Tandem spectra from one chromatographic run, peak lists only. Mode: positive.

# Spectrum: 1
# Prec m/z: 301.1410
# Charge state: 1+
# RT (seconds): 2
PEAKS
- 301.141	999
- 106.066	58
- 102.092	21
- 91.929	18
- 91.934	14
- 280.702	10
- 149.886	9
- 154.968	9
- 173.819	9
$$$$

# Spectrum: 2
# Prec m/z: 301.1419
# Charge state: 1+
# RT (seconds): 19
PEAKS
- 301.142	999
- 106.066	52
- 91.931	18
- 138.163	10
- 241.917	10
- 75.893	8
$$$$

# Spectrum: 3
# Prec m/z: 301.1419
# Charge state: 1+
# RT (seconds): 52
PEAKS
- 301.142	999
- 91.931	59
- 106.066	49
- 283.174	11
- 74.888	10
$$$$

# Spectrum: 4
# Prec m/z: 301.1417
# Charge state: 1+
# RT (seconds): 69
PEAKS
- 301.141	999
- 106.066	65
- 91.934	20
- 91.928	19
- 102.092	15
- 145.828	11
- 100.924	9
- 57.056	8
- 50.996	7
$$$$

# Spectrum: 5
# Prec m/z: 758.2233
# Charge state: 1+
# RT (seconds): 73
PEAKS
- 299.062	999
- 91.058	742
- 167.056	602
- 184.074	488
- 359.029	378
- 73.048	338
- 503.107	332
- 239.095	292
- 225.043	286
- 429.088	165
- 281.052	128
- 149.045	122
- 355.069	119
- 86.097	99
- 415.039	91
- 91.930	90
- 705.030	89
- 734.333	83
- 125.000	69
- 153.983	62
$$$$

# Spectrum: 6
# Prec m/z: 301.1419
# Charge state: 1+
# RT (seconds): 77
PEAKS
- 301.142	999
- 106.066	30
- 102.092	15
- 91.934	14
- 298.122	9
- 59.061	8
- 94.091	8
$$$$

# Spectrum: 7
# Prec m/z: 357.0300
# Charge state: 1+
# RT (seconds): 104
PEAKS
- 59.061	999
- 357.030	454
- 289.031	219
- 287.034	152
- 103.076	69
- 290.034	55
- 288.039	49
- 320.050	45
- 104.079	39
- 88.113	35
- 303.049	35
- 318.053	31
- 301.050	29
- 105.080	21
$$$$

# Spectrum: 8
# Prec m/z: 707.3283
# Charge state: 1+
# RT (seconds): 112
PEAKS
- 403.186	999
- 492.211	258
- 388.164	250
- 373.139	245
- 524.237	213
- 59.061	153
- 404.191	112
- 556.265	89
- 194.081	46
- 555.258	46
- 91.931	44
- 89.060	32
- 643.267	32
- 239.117	28
- 152.071	27
- 91.936	20
$$$$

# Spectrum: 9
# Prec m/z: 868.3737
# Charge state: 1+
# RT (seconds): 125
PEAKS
- 453.168	999
- 454.172	352
- 91.931	117
- 437.193	86
- 455.166	80
- 438.196	28
- 171.169	24
$$$$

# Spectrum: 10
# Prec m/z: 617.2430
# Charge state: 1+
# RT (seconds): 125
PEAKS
- 203.037	999
- 202.217	310
- 202.123	100
- 204.040	54
- 203.220	46
- 59.061	44
$$$$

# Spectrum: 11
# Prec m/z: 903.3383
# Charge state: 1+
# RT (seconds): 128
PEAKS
- 489.133	999
- 143.002	290
- 471.169	222
- 98.976	194
- 185.012	166
- 453.159	157
- 161.012	155
- 490.137	144
- 124.991	118
- 251.060	109
- 277.076	93
- 437.195	74
- 116.986	71
- 438.195	71
- 203.022	70
- 259.064	63
- 295.087	46
- 507.148	31
- 91.929	28
- 454.160	21
$$$$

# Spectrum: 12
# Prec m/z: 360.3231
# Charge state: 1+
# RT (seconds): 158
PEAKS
- 59.061	999
- 129.019	448
- 185.081	236
- 163.075	57
- 301.141	56
- 91.934	31
- 259.154	22
- 80.948	21
$$$$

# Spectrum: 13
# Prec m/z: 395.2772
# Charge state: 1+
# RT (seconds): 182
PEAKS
- 395.277	999
- 59.061	219
$$$$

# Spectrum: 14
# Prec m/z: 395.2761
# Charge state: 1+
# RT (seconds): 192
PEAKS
- 395.277	999
- 59.061	778
$$$$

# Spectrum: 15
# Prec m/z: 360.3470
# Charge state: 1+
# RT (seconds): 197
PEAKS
- 129.019	999
- 360.347	599
- 185.081	448
- 59.061	362
- 298.311	215
- 259.155	127
- 139.002	91
- 91.931	89
- 163.075	51
- 301.142	48
- 57.071	46
- 157.013	39
- 102.092	33
- 88.077	32
- 68.998	32
- 105.034	29
- 95.086	27
- 127.886	25
- 171.879	23
- 67.055	21
$$$$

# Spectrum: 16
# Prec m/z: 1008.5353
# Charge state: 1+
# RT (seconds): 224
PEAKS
- 523.246	999
- 524.249	532
- 91.933	142
- 91.928	53
- 901.372	38
- 985.600	38
- 811.845	37
- 525.245	35
- 321.115	31
- 419.912	31
- 324.934	30
- 429.901	28
- 590.859	26
- 163.026	26
$$$$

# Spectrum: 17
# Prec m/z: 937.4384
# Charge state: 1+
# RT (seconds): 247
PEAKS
- 659.288	999
- 301.141	820
- 660.289	168
- 91.933	143
- 104.108	74
- 300.147	42
- 338.112	41
- 915.575	41
- 259.839	35
- 265.888	32
- 176.170	31
$$$$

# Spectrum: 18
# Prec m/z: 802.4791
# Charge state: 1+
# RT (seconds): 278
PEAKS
- 102.128	999
- 189.031	153
- 701.359	151
- 401.210	149
- 245.093	46
- 91.934	45
- 91.928	42
- 60.082	37
- 73.029	34
- 241.063	33
- 83.050	30
- 104.108	22
- 59.061	22
- 320.241	20
$$$$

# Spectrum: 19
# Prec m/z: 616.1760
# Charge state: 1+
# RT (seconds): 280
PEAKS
- 616.178	999
- 91.931	528
- 557.166	480
- 498.152	145
- 59.061	76
- 566.647	67
- 80.949	65
- 328.112	65
- 173.194	61
- 209.758	58
- 51.003	48
$$$$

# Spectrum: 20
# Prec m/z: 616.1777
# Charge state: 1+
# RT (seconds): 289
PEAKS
- 616.178	999
- 557.164	497
- 498.151	359
- 558.168	81
- 499.152	60
- 91.931	56
- 374.301	16
- 61.907	15
- 88.113	15
- 488.416	15
- 497.153	15
- 98.949	13
- 129.029	12
- 104.107	12
- 228.030	12
- 86.888	12
- 67.061	11
$$$$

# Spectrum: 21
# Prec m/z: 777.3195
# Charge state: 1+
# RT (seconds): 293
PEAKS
- 616.177	999
- 116.144	639
- 557.164	303
- 91.933	154
- 617.179	103
- 558.166	65
- 91.928	58
- 554.358	53
- 755.665	53
- 255.941	47
- 165.873	46
- 211.128	46
- 74.097	46
- 324.800	46
- 197.940	39
- 158.825	38
- 65.074	38
$$$$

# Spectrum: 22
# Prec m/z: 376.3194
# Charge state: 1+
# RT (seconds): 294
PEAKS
- 376.319	999
- 91.933	149
- 91.928	68
- 370.952	45
- 149.023	43
- 172.979	38
- 212.869	37
- 65.021	36
- 57.071	35
$$$$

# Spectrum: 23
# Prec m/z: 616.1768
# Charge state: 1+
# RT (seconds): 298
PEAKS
- 616.177	999
- 557.164	490
- 498.151	318
- 558.169	77
- 104.107	70
- 499.154	48
- 91.934	36
- 547.358	18
- 557.078	17
- 61.908	15
- 86.097	14
- 497.151	12
- 59.062	12
- 488.285	11
- 105.111	10
$$$$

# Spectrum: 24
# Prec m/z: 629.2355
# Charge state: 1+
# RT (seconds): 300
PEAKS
- 331.103	999
- 629.236	511
- 343.103	280
- 104.108	234
- 91.928	162
- 91.935	142
- 332.106	130
- 203.008	48
- 73.029	45
- 299.110	42
- 116.117	28
- 59.061	24
$$$$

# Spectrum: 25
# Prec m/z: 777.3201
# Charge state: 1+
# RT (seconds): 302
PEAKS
- 616.177	999
- 116.144	731
- 557.168	288
- 617.180	157
- 341.381	50
- 769.221	49
- 104.108	49
- 91.931	44
- 59.061	38
- 171.017	38
- 193.872	36
- 74.097	34
- 58.067	30
$$$$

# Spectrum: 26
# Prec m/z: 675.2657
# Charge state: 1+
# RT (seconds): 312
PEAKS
- 616.177	999
- 557.165	329
- 498.152	170
- 675.265	141
- 617.180	102
- 59.061	61
- 184.074	37
- 616.076	31
- 615.180	27
- 104.108	25
- 407.144	24
- 91.930	23
- 614.180	22
- 472.434	21
- 558.170	21
$$$$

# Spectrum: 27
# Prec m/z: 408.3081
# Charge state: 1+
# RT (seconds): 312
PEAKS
- 81.019	999
- 250.178	886
- 221.175	415
- 94.027	394
- 266.173	255
- 236.162	175
- 206.152	141
- 89.060	135
- 192.137	130
- 178.120	119
- 150.089	117
- 91.931	100
- 164.105	100
- 108.043	88
- 406.292	78
- 362.304	77
- 251.180	73
- 220.167	71
- 195.123	69
- 122.058	42
- 363.312	42
- 222.180	39
- 95.035	37
- 133.086	35
- 73.029	32
- 248.163	31
- 59.061	28
- 391.343	26
- 85.102	25
- 267.175	24
- 278.209	24
- 57.071	24
- 71.086	24
- 136.074	21
$$$$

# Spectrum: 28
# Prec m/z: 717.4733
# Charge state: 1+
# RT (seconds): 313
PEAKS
- 369.232	999
- 681.498	860
- 351.220	799
- 337.205	627
- 355.216	579
- 319.195	292
- 717.470	165
- 255.091	157
- 667.482	146
- 184.074	141
- 675.272	131
- 682.491	119
- 676.273	88
- 273.102	80
- 370.232	63
- 91.933	61
- 91.928	60
- 614.180	57
- 406.214	50
- 243.090	45
- 177.809	44
- 121.009	43
- 163.179	43
- 413.753	43
- 73.029	41
- 199.037	38
- 81.955	33
$$$$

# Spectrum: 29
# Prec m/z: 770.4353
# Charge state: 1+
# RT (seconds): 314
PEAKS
- 770.436	999
- 301.212	902
- 404.162	325
- 88.998	290
- 91.928	218
- 91.934	180
- 448.186	85
- 302.214	78
- 320.240	75
- 104.107	72
- 655.200	70
- 498.931	68
- 475.288	66
- 70.061	62
- 148.853	61
- 67.955	59
- 113.934	56
- 62.903	51
$$$$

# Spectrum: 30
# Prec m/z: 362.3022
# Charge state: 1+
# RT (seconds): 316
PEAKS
- 129.019	999
- 185.081	471
- 362.302	355
- 130.021	116
- 186.085	109
- 139.003	74
- 157.013	55
- 259.154	53
- 111.008	29
- 68.998	26
$$$$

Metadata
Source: Homo sapiens
Mass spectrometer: Q-Exactive
Preparation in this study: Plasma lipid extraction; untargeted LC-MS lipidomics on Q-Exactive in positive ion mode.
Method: positive mode LC-MS, Q-Exactive
Clinical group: early-stage lung cancer
Material: plasma
Data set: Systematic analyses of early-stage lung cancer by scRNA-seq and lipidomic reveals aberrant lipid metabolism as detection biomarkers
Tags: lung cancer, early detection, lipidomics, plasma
